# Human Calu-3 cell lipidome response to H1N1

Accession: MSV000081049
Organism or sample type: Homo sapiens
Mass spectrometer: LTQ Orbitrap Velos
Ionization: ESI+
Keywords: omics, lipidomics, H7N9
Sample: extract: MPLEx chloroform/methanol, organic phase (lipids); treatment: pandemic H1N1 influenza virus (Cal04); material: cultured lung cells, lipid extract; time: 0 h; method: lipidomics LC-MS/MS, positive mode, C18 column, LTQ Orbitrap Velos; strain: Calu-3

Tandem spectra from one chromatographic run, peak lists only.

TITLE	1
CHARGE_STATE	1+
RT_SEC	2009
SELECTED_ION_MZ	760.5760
  743.5785;659
  742.5070;71
  699.8585;42
  675.2825;41
  617.4421;346
  575.5329;129
  547.2813;44
  505.2266;52
  504.4924;47
  485.3403;84
  281.0357;47
  183.9942;1000
//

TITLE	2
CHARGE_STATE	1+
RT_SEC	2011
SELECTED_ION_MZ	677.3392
  660.6309;340
  659.4711;1000
  642.3738;197
  641.5263;108
  633.4842;197
  621.4708;111
  619.3104;90
  618.2895;155
  617.2070;715
  613.8951;122
  601.4980;255
  597.5386;87
  595.1525;100
  592.1531;486
  591.0463;88
  571.4716;304
  562.4183;100
  558.3248;157
  557.3425;151
  513.3861;128
  505.3706;131
  496.3911;160
  485.1833;101
  459.4561;121
  429.3627;89
  363.6930;193
  322.2032;123
  184.0610;291
//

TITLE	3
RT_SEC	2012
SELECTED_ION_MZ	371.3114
  355.0490;455
  354.3679;55
  353.1199;114
  329.0570;285
  259.1277;1000
  241.1626;345
  195.0859;56
  147.0030;239
  128.9749;205
//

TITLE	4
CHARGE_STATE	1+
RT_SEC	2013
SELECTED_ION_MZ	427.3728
  129.0529;636
  111.0426;1000
  101.0584;522
//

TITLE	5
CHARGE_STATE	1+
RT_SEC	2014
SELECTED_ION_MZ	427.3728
  409.2714;49
  287.2148;221
  269.1428;1000
  129.0028;131
//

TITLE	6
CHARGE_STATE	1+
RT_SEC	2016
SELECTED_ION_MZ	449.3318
  441.3211;192
  440.3901;287
  434.1423;110
  432.2891;335
  431.3869;1000
  413.2709;177
  403.3149;107
  393.1237;320
  391.1688;81
  390.0126;109
  389.1388;209
  386.1805;68
  379.1279;71
  377.3358;129
  375.2863;124
  372.9721;93
  371.3644;115
  364.7743;172
  359.3302;87
  348.0348;91
  329.1738;84
  317.0183;73
  315.2497;172
  303.2598;132
  285.0188;106
  271.2591;108
  231.1236;80
  149.0344;175
//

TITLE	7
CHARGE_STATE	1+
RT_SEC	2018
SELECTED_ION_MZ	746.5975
  729.4611;211
  728.4712;200
  711.4359;46
  605.6611;212
  561.5490;50
  547.4349;60
  339.2930;43
  220.1733;70
  219.1180;128
  183.9817;1000
//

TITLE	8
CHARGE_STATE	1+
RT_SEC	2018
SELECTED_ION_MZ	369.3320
  327.0734;1000
  324.3223;113
  161.1300;49
  149.0428;78
  147.1147;55
  135.1151;42
  109.0996;48
  95.0843;55
//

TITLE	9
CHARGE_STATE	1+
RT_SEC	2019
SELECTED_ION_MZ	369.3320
  352.2808;142
  351.1794;747
  339.3365;365
  337.1987;47
  333.1931;152
  327.0043;885
  324.3937;143
  313.2255;243
  311.1958;78
  309.8200;58
  309.0743;245
  295.2148;88
  287.2635;88
  285.2288;410
  281.0684;286
  267.2442;1000
  259.2218;90
  257.2242;68
  243.2029;115
  233.0470;60
  225.0701;52
  223.1628;59
  189.0089;57
  174.9662;51
  165.1124;58
  147.0842;79
  137.0981;51
  85.0371;969
//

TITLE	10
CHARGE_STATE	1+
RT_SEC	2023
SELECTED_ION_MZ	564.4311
  564.4308;383
  184.0708;186
  104.1058;1000
//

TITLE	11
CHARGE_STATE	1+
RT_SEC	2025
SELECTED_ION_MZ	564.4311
  548.2843;112
  547.3436;1000
  546.5937;331
  545.6884;66
  529.3864;116
  507.2790;49
  506.2548;56
  504.3770;54
  479.3366;91
  477.2809;88
  371.0764;89
//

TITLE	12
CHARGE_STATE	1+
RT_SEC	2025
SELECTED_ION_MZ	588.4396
  313.2328;1000
  201.1090;215
  129.0529;133
  111.0425;169
  101.0584;99
//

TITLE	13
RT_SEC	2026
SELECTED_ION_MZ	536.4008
  536.3996;1000
  503.1017;10
  415.0309;100
  359.0231;27
  344.9715;21
  341.0143;19
  326.9631;8
  299.0574;147
  281.0472;154
  240.0961;68
  239.0921;11
  223.0600;17
  221.0809;19
  184.0706;41
  181.0235;39
  167.0529;14
  149.0427;86
  124.9979;9
  104.1057;165
//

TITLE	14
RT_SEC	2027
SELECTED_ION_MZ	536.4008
  520.1603;97
  519.1827;1000
  518.5024;253
  503.1378;338
  281.0591;210
  240.1783;56
//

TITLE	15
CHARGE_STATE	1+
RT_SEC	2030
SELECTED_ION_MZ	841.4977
  824.6813;443
  823.5457;777
  816.9514;104
  815.4260;190
  811.5311;124
  798.6447;162
  797.5369;257
  788.9714;154
  783.5469;362
  782.7015;189
  781.5537;170
  768.3948;137
  757.5015;115
  756.5195;853
  755.3258;104
  754.6897;365
  741.1852;125
  700.5741;223
  674.9250;104
  656.7328;741
  634.7893;193
  581.5778;1000
  569.2872;186
  525.8831;145
  425.0952;106
  249.9806;98
  208.9906;143
  208.0819;101
//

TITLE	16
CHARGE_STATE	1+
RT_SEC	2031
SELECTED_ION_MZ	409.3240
  400.7449;167
  392.3609;340
  391.2621;1000
  388.7240;69
  373.2982;147
  368.2051;77
  366.0229;83
  365.1605;69
  363.1884;44
  362.3966;101
  353.3845;151
  351.1444;218
  349.2317;250
  335.3498;110
  323.9351;43
  321.3003;92
  295.2990;69
  291.2725;96
  279.2751;53
  277.2573;90
  265.2423;110
  259.0799;45
  247.8060;40
  185.1019;56
//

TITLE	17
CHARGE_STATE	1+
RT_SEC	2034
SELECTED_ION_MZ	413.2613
  395.3568;232
  371.3190;43
  354.9684;43
  353.2702;110
  325.2758;50
  313.1175;76
  302.2516;69
  301.1105;1000
  287.2768;66
  273.1580;72
  269.1602;279
  255.1977;268
  129.0781;55
//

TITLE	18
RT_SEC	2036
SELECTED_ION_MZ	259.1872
  217.0147;1000
  175.1098;668
  156.9575;979
  133.1006;476
  114.9108;638
//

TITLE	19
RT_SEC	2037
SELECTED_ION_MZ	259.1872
  242.0688;152
  241.1022;1000
  239.1961;104
  232.1393;56
  231.2696;399
  215.2013;56
  199.0881;107
  189.2077;70
  175.1044;163
  165.0512;45
  159.1483;147
  157.1422;72
  147.0410;932
  145.0699;149
  129.0536;851
//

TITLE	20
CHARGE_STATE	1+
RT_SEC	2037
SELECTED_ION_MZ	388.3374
  296.3272;1000
  150.0579;44
  133.0837;115
  128.9517;42
  119.0844;65
  118.0853;78
  91.0531;727
//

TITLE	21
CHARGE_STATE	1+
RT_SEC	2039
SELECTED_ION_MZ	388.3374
  371.2054;1000
  370.2231;108
  344.1964;45
  269.2316;44
  194.2307;41
//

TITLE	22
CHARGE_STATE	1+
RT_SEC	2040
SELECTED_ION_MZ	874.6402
  858.3723;52
  857.4392;50
  815.7485;75
  789.0834;45
  787.5497;178
  754.6218;49
  689.7485;1000
  590.1933;94
//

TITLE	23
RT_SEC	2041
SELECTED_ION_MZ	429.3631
  370.9579;96
  359.0242;97
  341.0143;66
  318.9176;116
  208.9502;564
  98.9830;1000
//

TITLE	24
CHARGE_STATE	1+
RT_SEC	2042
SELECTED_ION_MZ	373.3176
  363.9550;59
  355.2943;88
  312.2923;104
  288.3134;57
  284.2616;252
  246.9574;295
  197.2015;65
  197.0415;63
  195.0311;75
  187.0942;525
  186.1163;56
  169.0835;157
  152.9922;75
  148.0665;88
  147.0636;81
  140.9892;86
  135.1160;51
  131.0570;142
  130.0562;392
  129.0528;673
  128.9514;66
  122.9792;70
  113.0464;91
  112.0460;506
  111.0426;1000
  103.0628;80
  102.0616;175
  101.0583;404
//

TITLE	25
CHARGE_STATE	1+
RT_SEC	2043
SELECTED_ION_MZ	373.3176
  364.3683;54
  357.0992;263
  356.1352;82
  355.2444;255
  329.3617;49
  312.9773;61
  261.1427;983
  260.1648;1000
  259.0969;177
  243.1369;175
  242.2253;147
  241.1519;174
  227.1335;54
  187.0122;104
  149.0094;87
  148.0899;145
  147.0164;176
  131.1246;67
  130.0521;191
  129.0727;225
//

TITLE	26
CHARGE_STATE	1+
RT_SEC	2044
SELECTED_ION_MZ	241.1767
  224.1468;90
  223.0932;1000
  198.0612;63
  197.0610;122
  195.1005;67
  183.1714;58
  182.1400;63
  155.1769;51
  145.0671;59
  135.0551;72
  127.0864;124
  95.0915;63
//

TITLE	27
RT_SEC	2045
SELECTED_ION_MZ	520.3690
  520.3677;67
  502.3576;96
  446.3334;111
  366.3681;408
  348.3577;1000
//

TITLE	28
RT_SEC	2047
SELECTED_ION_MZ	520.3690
  503.3417;110
  502.3621;1000
  366.3490;288
//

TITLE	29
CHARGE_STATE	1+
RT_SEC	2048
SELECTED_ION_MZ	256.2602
  239.2706;340
  238.1243;1000
  220.2222;192
  211.1002;40
  210.1716;131
  199.1890;45
  195.1841;50
  193.0378;75
  181.0922;66
  81.0880;69
//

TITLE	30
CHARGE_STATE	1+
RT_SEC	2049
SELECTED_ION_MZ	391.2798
  279.1345;1000
  261.0248;255
  167.0091;177
  148.9909;854
  113.0910;299
  71.0909;74
//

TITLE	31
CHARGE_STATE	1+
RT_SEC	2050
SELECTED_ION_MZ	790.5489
  773.5192;79
  772.5891;122
  747.9934;54
  731.6143;151
  705.5068;58
  605.6506;1000
  591.6793;41
  515.4915;81
  514.6744;41
  514.0603;51
  184.1665;52
//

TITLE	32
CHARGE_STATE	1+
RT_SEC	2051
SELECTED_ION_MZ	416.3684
  296.3273;243
  119.0840;1000
//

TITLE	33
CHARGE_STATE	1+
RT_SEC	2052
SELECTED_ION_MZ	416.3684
  407.8370;93
  399.3068;108
  398.3950;84
  372.1352;50
  371.2944;1000
//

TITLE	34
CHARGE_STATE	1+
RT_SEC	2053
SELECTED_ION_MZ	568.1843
  551.3539;153
  550.4036;128
  549.5294;74
  519.1390;1000
  517.9219;40
  510.4887;58
  508.4136;47
  371.0992;477
//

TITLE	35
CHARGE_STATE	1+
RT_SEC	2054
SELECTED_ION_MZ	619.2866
  589.3035;1000
  563.2590;631
  533.3365;47
  507.2815;86
  417.2984;66
  361.1728;65
//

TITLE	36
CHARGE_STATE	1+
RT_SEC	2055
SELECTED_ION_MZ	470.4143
  461.8577;142
  461.2501;101
  453.2918;1000
  452.2820;652
  435.4805;46
  434.3248;172
  429.4806;143
  425.4044;100
  412.3045;194
  410.2927;223
  406.9838;122
  385.1222;108
  371.1819;94
  367.2744;140
  362.9390;99
  361.8503;71
  354.4277;76
  353.1920;55
  329.1486;128
  312.1355;87
  273.0647;71
  232.2039;81
  222.1748;79
  210.1384;60
  199.9846;55
  191.1071;63
  179.0222;49
  100.1219;292
//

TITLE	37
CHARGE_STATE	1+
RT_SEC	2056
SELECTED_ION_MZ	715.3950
  715.3940;580
  659.3315;796
  603.2701;1000
  547.2084;168
//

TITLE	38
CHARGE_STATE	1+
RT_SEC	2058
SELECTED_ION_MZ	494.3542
  494.3530;190
  476.3429;182
  420.3178;115
  340.3527;428
  322.3423;1000
  155.0081;45
//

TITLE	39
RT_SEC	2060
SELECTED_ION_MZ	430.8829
  320.9149;85
  318.9185;40
  311.2902;56
  298.2783;57
  297.2747;377
  210.9471;219
  208.9503;445
  174.1465;374
  156.1360;40
  98.9830;1000
//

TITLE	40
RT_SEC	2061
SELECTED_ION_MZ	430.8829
  413.1750;45
  320.9037;1000
  318.9206;525
  311.2487;69
  298.3231;60
  297.2843;382
  208.9965;77
  174.2158;109
//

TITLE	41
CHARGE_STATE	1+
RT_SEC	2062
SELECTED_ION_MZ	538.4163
  522.2355;111
  521.1724;1000
  520.4597;355
  505.1721;373
  480.3815;65
  478.4099;43
  477.3224;70
  475.4533;41
  461.3775;42
  460.2637;61
  282.9828;128
  282.0809;47
  281.0663;54
//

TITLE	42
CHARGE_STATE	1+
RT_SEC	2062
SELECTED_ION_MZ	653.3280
  653.3272;496
  447.1630;1000
  417.1530;227
  401.2035;155
  391.1018;531
  383.1930;334
  369.1768;59
  361.0910;134
  353.1827;619
  335.0389;53
  323.1725;229
  297.1209;67
  267.1107;50
  259.0097;65
  245.0903;382
  241.0589;171
  215.0799;41
  211.0487;102
  189.0283;167
  184.0707;61
  165.0287;41
  159.0185;52
  147.0185;95
  117.0085;456
//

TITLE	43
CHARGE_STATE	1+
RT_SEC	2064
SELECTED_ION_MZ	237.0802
  237.0801;80
  195.0335;1000
  134.9769;101
  116.9666;774
//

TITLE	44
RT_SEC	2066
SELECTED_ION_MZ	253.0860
  239.9147;175
  235.2005;69
  235.1272;50
  229.9203;533
  217.1951;45
  211.0269;133
  196.1677;57
  195.0966;48
  195.0332;332
  193.0001;165
  168.9816;1000
  150.9715;57
  150.9534;160
  138.9911;44
  132.9611;164
  126.9355;111
  123.1154;57
  116.9665;326
  109.0993;82
  108.9251;448
  95.0841;82
//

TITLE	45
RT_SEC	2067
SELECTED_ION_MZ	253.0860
  236.1805;112
  235.1239;991
  225.0984;44
  217.2634;187
  211.0160;1000
  209.0641;67
  207.2375;145
  197.1147;97
  194.9497;919
  193.0101;450
  175.0935;64
  169.1021;115
  151.1058;61
  133.0833;42
  111.0751;48
//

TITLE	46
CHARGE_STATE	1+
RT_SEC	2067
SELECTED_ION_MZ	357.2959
  326.8489;273
  316.8538;1000
  287.0036;97
  267.9640;342
  227.9222;116
  115.0375;292
//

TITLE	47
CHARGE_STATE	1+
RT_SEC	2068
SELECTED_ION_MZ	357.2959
  348.8027;42
  340.2432;51
  339.2730;200
  283.2169;42
  269.1012;50
  245.0954;1000
  227.1148;132
  132.9854;193
  115.0592;359
//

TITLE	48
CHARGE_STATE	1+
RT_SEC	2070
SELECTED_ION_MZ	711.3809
  699.9073;81
  694.5338;219
  693.7675;126
  692.8905;192
  679.5790;136
  675.3864;41
  669.1400;52
  668.2135;100
  666.7428;106
  655.4972;125
  653.4171;1000
  652.3899;100
  651.2498;59
  626.9500;91
  626.2112;78
  613.6331;128
  609.4528;82
  607.6143;51
  596.1488;42
  590.6734;126
  569.6378;51
  538.8065;56
  470.3576;50
  467.1484;67
  457.2162;42
  427.2513;59
  361.3335;49
  315.3364;49
//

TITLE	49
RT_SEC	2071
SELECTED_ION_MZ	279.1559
  261.2064;342
  243.2274;93
  237.1754;65
  204.9850;1000
  166.9707;283
  148.9874;250
//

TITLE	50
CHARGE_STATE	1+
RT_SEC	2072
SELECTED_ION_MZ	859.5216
  842.5673;236
  841.3317;533
  829.2649;554
  815.4012;149
  800.7124;195
  799.7654;202
  794.9365;153
  786.6760;153
  775.0732;200
  774.4620;301
  772.5221;1000
  758.0837;238
  739.7225;152
  728.5725;234
  727.5146;201
  703.2648;282
  674.5745;736
  603.2170;157
  599.5633;561
  575.4865;215
  557.3263;160
  539.4599;164
  521.5237;179
  498.4943;186
  480.2258;181
  309.3555;149
  285.1938;163
  184.0409;442
//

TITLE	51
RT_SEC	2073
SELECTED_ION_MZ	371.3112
  355.0644;43
  329.0023;100
  310.9923;83
  268.9460;60
  195.0332;1000
  147.0631;55
  129.0529;259
  116.9664;147
  111.0426;244
  101.0584;99
//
